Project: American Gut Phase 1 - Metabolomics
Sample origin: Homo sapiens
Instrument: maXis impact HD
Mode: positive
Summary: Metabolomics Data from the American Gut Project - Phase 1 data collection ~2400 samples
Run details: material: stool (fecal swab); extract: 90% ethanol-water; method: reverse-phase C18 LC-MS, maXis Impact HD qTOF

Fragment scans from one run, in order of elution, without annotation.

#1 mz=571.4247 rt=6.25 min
227.1993 100
553.3947 25
571.4241 16
228.2030 14
554.3979 7
133.0840 6
89.0578 5
177.1108 4
221.1376 2

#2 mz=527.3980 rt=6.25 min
227.1992 100
509.3690 19
228.2032 16
527.3973 6
510.3727 5
133.0841 4
89.0575 3

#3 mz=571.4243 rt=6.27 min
227.1997 100
553.3951 17
228.2033 13
571.4246 10
554.3989 6
89.0580 5
133.0847 5
177.1102 2

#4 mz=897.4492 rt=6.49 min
897.4529 100
895.4705 60
893.4534 12
894.4758 12
597.3429 11
837.4326 11
657.3555 10
777.4064 9
838.4136 8
655.3779 6
835.4384 5
537.3161 5
836.4247 5
595.3602 5
895.5695 5
776.4505 5
535.3347 5
131.0832 5
717.3740 5
653.3651 5
836.4851 5
516.3458 4

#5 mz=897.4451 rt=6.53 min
897.4498 100
895.4699 22
657.3618 14
717.3845 11
837.4333 11
838.4330 10
777.4123 8
894.4522 7
537.3100 7
597.3517 6
893.4556 5
538.3231 4
132.0880 4
159.1129 4
834.4317 4
835.4215 3
658.3730 3
776.4316 3
267.2072 3
119.0834 3
173.1332 3
595.3637 3

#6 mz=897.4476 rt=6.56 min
897.4481 100
895.4695 23
837.4277 8
657.3578 7
893.4573 6
893.4998 6
838.4294 6
717.3802 6
894.4571 5
836.4445 4
777.4024 4
477.2942 4
537.3231 4
147.1182 3
835.4498 3
895.0427 2
894.5857 2
597.3511 2
145.0887 2
659.3769 2
895.5889 2
778.4027 2

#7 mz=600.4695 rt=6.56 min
600.4711 100
583.4349 31
89.0579 29
177.1102 22
133.0863 17
166.0865 16
548.3493 15
229.1559 14
598.2924 14
199.0201 14
548.8596 13
598.4351 12
484.3518 11
597.7184 11
243.1572 11
597.8718 11
113.1326 11
587.4156 11
85.1043 10
137.0616 10
144.0781 10
242.1503 10

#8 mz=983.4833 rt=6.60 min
983.4861 100
981.5062 27
923.4604 13
979.5023 11
980.5079 7
803.4281 7
921.4717 7
683.3871 7
924.4429 6
684.3891 6
864.4430 5
743.3983 5
861.4639 5
503.3215 5
623.3798 4
173.1328 4
801.4575 4
623.3510 4
925.4827 4
741.4225 4
563.3376 4
621.3550 4

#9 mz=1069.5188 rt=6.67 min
1069.5276 100
1067.5435 37
769.4149 12
889.4727 9
1065.5284 8
1009.5174 8
949.4742 8
950.4692 7
829.4273 7
830.4332 7
709.3920 5
199.1533 5
1010.4891 5
265.2033 4
890.4404 4
1014.3766 4
268.2110 4
173.1264 4
649.3725 4
1007.5181 4
770.4161 4
1066.5493 4

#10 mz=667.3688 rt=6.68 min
667.3666 100
665.3870 23
547.3263 14
607.3594 8
608.3554 8
487.3005 7
325.2737 6
605.3790 5
664.3804 5
664.4705 5
321.2464 4
545.3453 4
488.3145 3
488.2951 3
606.3751 3
221.1392 3
147.1145 3
340.1649 3
607.3096 3
174.1308 3
285.2429 3
609.3493 2

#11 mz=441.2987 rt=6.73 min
441.2994 100
439.3881 21
439.3472 18
204.1181 15
131.0885 13
149.0898 12
111.1197 12
438.5133 11
239.1503 11
116.0675 11
229.1033 10
85.0226 10
133.1005 10
147.1169 10
193.9435 10
110.9992 10
78.9796 9
133.0857 9
251.1657 9
403.8139 9
198.0714 8
335.2012 8

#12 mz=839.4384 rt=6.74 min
839.4435 100
837.4608 26
779.4250 16
659.3824 14
780.4286 13
599.3582 12
719.3989 11
836.4506 10
777.4509 9
133.0830 9
539.3314 9
835.4531 8
717.4198 8
479.3182 7
185.1320 6
660.3741 4
661.3889 4
213.1638 4
189.1662 4
597.3841 4
600.3538 3
255.2054 3

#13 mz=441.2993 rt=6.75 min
441.2985 100
438.3822 34
239.1494 30
243.1723 26
137.0972 24
439.3738 24
310.3133 23
439.2630 23
325.2915 22
187.1438 21
439.3203 20
240.1484 19
123.0825 18
291.2307 18
439.4899 17
144.1009 17
438.4805 17
296.2944 16
438.0432 16
128.0553 15
245.2301 15
341.2977 15

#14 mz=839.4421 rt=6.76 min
839.4438 100
837.4661 34
779.4229 18
599.3570 9
836.4482 9
719.3965 8
835.4410 8
777.4537 6
659.3683 6
780.4355 5
720.3899 5
600.3615 4
539.3344 4
479.3190 4
538.3552 3
291.2303 3
837.5617 3
136.1222 3
133.0830 3
185.1288 3
660.3798 3
540.3481 2

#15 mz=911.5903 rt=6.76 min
911.5959 100
909.4653 26
255.2308 23
907.6414 9
256.2370 9
89.0553 6
908.6342 6
791.4332 5
795.4478 4
855.4781 4
789.4333 4
609.3579 4
908.5555 4
171.1199 4
147.1188 3
849.4019 3
908.9153 3
133.0882 3
489.2926 3
811.8911 3
121.1009 2
155.1050 2

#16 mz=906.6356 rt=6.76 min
255.2313 100
906.6395 51
256.2366 24
133.0863 14
178.1133 9
849.4158 7
609.3382 7
187.1450 7
904.4797 6
903.5486 6
119.0833 5
129.0672 5
729.4026 5
195.1179 5
669.3680 5
850.4315 4
892.0383 4
257.2332 4
151.1101 4
117.0643 4
183.1181 4
185.1304 4

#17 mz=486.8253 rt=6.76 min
255.2314 100
256.2336 31
133.0846 13
95.0838 12
485.3055 11
135.1152 10
411.3063 9
188.1102 8
478.3278 7
85.0615 6
273.2509 6
486.8273 6
299.2478 6
109.1043 6
318.7004 5
308.2743 5
478.7687 5
151.1075 5
231.2103 5
107.0861 5
200.1319 5
213.1574 5

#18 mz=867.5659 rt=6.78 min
867.5660 100
863.6176 11
255.2322 10
256.2336 9
864.6194 6
89.0568 2
257.2411 2
133.0833 2
865.4791 2
865.6093 1
639.3658 1
864.5361 1
177.1103 1
199.1628 1
131.0664 1
865.8635 1
311.2380 1
809.4215 1
864.4938 1
592.0416 1
858.5163 1
445.3780 1

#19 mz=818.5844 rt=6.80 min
255.2308 100
818.5850 89
256.2355 14
133.0835 11
801.5588 8
89.0584 7
177.1104 5
802.5698 3
757.4293 3
697.4210 3
815.4915 3
816.4875 2
595.3254 2

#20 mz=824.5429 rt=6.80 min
824.5445 100
255.2315 5
820.5973 4
595.3295 3
256.2341 3
257.2419 3
133.0847 2
821.5861 1
822.4943 1

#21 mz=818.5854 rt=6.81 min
255.2301 100
818.5872 97
256.2359 14
133.0848 9
177.1116 8
89.0579 8
801.5562 6
802.5558 5
697.4196 4
257.2364 3
757.4335 3
815.4808 2
755.4552 2

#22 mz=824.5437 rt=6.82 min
824.5442 100
255.2290 5
821.5341 3
256.2329 3
820.5883 2
257.2432 2
595.3309 2
822.1461 2
161.1305 2
133.0827 2
821.5967 1
171.1219 1
177.1133 1

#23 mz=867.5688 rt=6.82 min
867.5665 100
255.2305 10
256.2374 9
863.6207 6
133.0822 4
864.6201 4
865.5682 3
865.6204 2
865.4807 2
257.2396 2
89.0586 2
864.0277 1
613.3507 1
864.5330 1
177.1091 1
300.2576 1
863.5155 1
865.0424 1
124.0805 1
841.5200 1
339.7057 1
807.4690 1

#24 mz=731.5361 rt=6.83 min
255.2307 100
731.5345 32
256.2336 19
713.5054 11
133.0840 8
89.0578 5
714.5112 5
177.1107 3

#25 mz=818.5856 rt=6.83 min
255.2306 100
818.5853 64
256.2338 12
133.0851 9
89.0583 7
801.5538 4
177.1090 4
221.1298 3
299.2625 2
129.0659 2
337.2958 2
757.4290 2
85.0969 2

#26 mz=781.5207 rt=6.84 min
779.5145 100
781.5230 10
779.3992 2

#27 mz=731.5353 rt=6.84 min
255.2302 100
731.5358 33
256.2334 16
713.5067 11
133.0840 8
89.0582 4
714.5158 4
177.1105 2

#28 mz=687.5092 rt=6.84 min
255.2314 100
256.2345 19
687.5084 15
669.4811 7
133.0846 6
89.0576 4
670.4828 3
257.2381 3
177.1102 2

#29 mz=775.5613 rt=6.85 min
255.2311 100
775.5576 18
256.2348 14
757.5282 6
133.0857 6
177.1115 5
89.0592 5
299.2572 2
123.1164 2

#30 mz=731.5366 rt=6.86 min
255.2308 100
731.5331 19
256.2345 16
133.0852 11
713.5064 8
89.0588 5
257.2368 3
714.5021 2
